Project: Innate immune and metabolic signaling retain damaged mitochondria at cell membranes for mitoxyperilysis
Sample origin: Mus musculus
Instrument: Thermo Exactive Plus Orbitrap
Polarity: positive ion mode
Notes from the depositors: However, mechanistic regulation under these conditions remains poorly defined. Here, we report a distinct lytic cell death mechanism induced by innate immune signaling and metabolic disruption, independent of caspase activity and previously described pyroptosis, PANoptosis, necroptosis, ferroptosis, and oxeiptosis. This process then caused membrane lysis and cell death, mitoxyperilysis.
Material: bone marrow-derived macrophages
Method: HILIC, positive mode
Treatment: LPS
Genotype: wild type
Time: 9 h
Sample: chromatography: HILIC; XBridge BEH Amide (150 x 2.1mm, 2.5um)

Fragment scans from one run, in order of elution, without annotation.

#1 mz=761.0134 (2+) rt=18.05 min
[104.992,3792] [186.995,10000] [268.915,975] [268.998,8472] [350.917,1289]

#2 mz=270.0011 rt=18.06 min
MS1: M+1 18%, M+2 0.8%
[104.992,10000] [105.996,4893]

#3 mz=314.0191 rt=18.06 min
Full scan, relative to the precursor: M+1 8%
[62.982,348] [120.003,2178] [150.014,10000]

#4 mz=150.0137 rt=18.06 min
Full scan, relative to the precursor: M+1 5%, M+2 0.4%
[62.982,6968] [120.003,10000] [150.014,6694]

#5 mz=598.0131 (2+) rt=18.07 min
[104.992,10000] [105.996,1671] [186.912,220] [186.995,7593] [187.999,3096] [268.915,737] [268.998,765] [270.001,582] [350.917,326]

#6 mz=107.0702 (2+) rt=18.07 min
[53.059,243] [54.584,246] [55.162,253] [55.181,212] [55.319,210] [57.349,230] [58.755,241] [62.470,259] [63.044,1379] [64.042,253] [66.558,309] [69.273,280] [71.246,275] [73.968,267] [80.527,252] [88.280,290] [89.060,10000] [97.458,266] [99.950,336] [107.070,667] [111.375,317]

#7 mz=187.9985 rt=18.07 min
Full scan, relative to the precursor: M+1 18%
[104.992,10000] [105.996,9062]

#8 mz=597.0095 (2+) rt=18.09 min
[104.992,10000] [186.912,227] [186.995,9238] [268.915,880] [268.998,1174] [350.917,353]

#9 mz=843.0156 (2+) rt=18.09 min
[186.995,6548] [268.915,412] [268.998,10000] [350.917,917]

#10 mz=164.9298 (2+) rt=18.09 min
[62.982,3918] [164.930,10000]

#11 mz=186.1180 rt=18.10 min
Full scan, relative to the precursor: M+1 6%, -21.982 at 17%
[63.919,116] [75.012,95] [77.943,95] [186.118,10000]

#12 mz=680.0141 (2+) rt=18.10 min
[104.992,7285] [105.996,979] [186.995,10000] [187.999,3186] [268.915,825] [268.998,2458] [270.001,1510] [350.917,418]

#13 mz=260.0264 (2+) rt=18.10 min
[62.982,236] [84.081,202] [86.096,483] [106.024,398] [124.937,1653] [130.086,275] [147.113,459] [167.980,5400] [185.990,562] [198.974,10000] [216.985,1038] [242.016,239] [260.027,852]

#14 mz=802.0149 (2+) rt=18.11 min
[186.995,7524] [268.915,310] [268.998,10000] [270.001,347] [350.917,1548] [351.001,341] [432.921,820] [433.004,551] [514.924,1351] [596.927,907]

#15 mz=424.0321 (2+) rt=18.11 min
[106.024,412] [124.937,479] [164.930,1908] [167.980,5083] [177.025,278] [185.990,773] [198.974,10000] [216.985,748] [220.956,442] [238.966,974] [242.016,434] [260.027,7119]

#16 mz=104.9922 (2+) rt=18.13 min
[54.169,1923] [57.508,1981] [60.419,1783] [60.425,1770] [61.061,1957] [62.606,1720] [65.401,2198] [71.642,2030] [72.272,2053] [78.470,2091] [83.810,2367] [91.621,10000] [91.624,4790] [91.874,2347] [104.993,2754] [107.415,2473] [111.779,2715]

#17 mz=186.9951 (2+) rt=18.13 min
[104.992,10000]

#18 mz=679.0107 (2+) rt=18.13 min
[104.992,6001] [186.995,10000] [268.915,828] [268.998,2969] [350.917,423]

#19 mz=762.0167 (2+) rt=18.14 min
[105.996,467] [186.995,10000] [187.999,2578] [268.915,676] [268.998,7476] [270.001,3347] [350.917,780] [351.921,231]

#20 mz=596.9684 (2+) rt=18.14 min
[104.992,10000] [186.912,222] [186.995,9424] [268.915,778] [268.998,1223] [350.918,296]

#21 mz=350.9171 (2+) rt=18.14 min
[104.992,10000] [186.912,1251] [186.995,1181]

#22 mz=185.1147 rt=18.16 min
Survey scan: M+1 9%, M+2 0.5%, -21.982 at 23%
[64.431,112] [68.038,124] [73.123,135] [79.508,111] [80.496,133] [84.714,105] [91.622,148] [93.532,115] [136.945,128] [152.622,137] [185.115,10000]

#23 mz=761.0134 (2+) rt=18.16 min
[104.992,3738] [186.995,10000] [268.915,703] [268.998,8813] [350.917,891]

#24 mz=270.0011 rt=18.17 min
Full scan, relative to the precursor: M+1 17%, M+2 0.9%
[104.992,10000] [105.996,4746]

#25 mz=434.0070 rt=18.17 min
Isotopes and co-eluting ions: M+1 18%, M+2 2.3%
[104.992,10000] [105.996,2446] [186.995,1536] [187.999,990]

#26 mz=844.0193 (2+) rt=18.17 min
[186.995,7417] [187.999,1652] [268.915,321] [268.998,10000] [270.001,3689] [350.917,695]

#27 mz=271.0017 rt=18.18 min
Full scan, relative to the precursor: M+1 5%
[104.992,10000] [105.996,1094] [106.996,4387]

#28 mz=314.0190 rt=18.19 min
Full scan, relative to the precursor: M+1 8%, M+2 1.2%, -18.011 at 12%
[62.982,387] [120.003,2249] [150.014,10000]

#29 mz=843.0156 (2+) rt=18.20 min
[186.995,6523] [268.915,330] [268.998,10000] [350.917,714]

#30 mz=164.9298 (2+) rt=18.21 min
[62.982,3931] [91.622,239] [120.081,159] [164.930,10000]

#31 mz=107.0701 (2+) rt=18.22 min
[51.116,288] [52.361,260] [54.386,275] [57.726,263] [61.677,290] [63.044,567] [64.505,311] [64.717,276] [67.263,318] [71.595,292] [75.664,305] [88.298,280] [89.060,10000] [91.621,343] [99.937,344] [103.585,329] [107.070,617] [109.403,323] [112.414,291]

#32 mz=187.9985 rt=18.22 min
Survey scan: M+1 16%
[104.992,10000] [105.996,9180]

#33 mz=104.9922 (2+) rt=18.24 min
[53.961,1257] [54.612,1272] [54.785,1681] [54.884,1534] [55.278,1379] [57.334,1164] [57.989,1339] [57.995,1464] [62.093,1561] [63.137,1305] [64.138,1443] [65.640,1533] [73.414,1477] [75.060,1594] [78.240,1685] [79.794,1561] [85.970,1573] [86.823,1436] [90.443,1329] [90.567,1385] [90.914,1377] [91.623,10000] [92.160,1628] [94.644,1443] [103.286,1567] [104.992,2321] [107.327,2064] [118.933,1521] [123.126,2003]

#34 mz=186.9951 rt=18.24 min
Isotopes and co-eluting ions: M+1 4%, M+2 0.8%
[104.992,10000]

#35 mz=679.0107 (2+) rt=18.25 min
[104.992,5811] [186.995,10000] [268.914,649] [268.998,3071] [350.917,302]

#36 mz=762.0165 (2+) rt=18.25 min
[104.992,6870] [105.996,746] [186.995,10000] [187.999,2703] [268.914,573] [268.998,3562] [270.001,1647] [350.917,400]

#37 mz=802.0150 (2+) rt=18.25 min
[186.995,7417] [268.915,222] [268.998,10000] [270.001,309] [350.917,1123] [351.001,345] [432.921,575] [433.004,598] [514.924,932] [596.927,706]

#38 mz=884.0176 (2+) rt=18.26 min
[186.995,6001] [268.998,10000] [270.001,357] [350.917,626] [351.001,459] [432.921,337] [433.004,920] [514.924,638] [596.927,487]

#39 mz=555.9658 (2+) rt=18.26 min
[104.992,8232] [186.912,703] [186.995,3625] [268.914,6685] [268.998,343] [350.917,10000] [351.921,205] [432.921,1359] [514.842,202] [514.924,504]

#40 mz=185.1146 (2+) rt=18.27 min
[50.382,93] [52.888,114] [57.473,89] [65.937,94] [66.125,92] [69.038,100] [70.481,96] [74.958,95] [75.999,100] [83.332,99] [85.954,107] [88.536,110] [89.371,93] [99.146,92] [114.100,113] [139.433,107] [139.755,104] [174.657,141] [175.269,114] [177.394,114] [185.115,10000] [192.191,115]
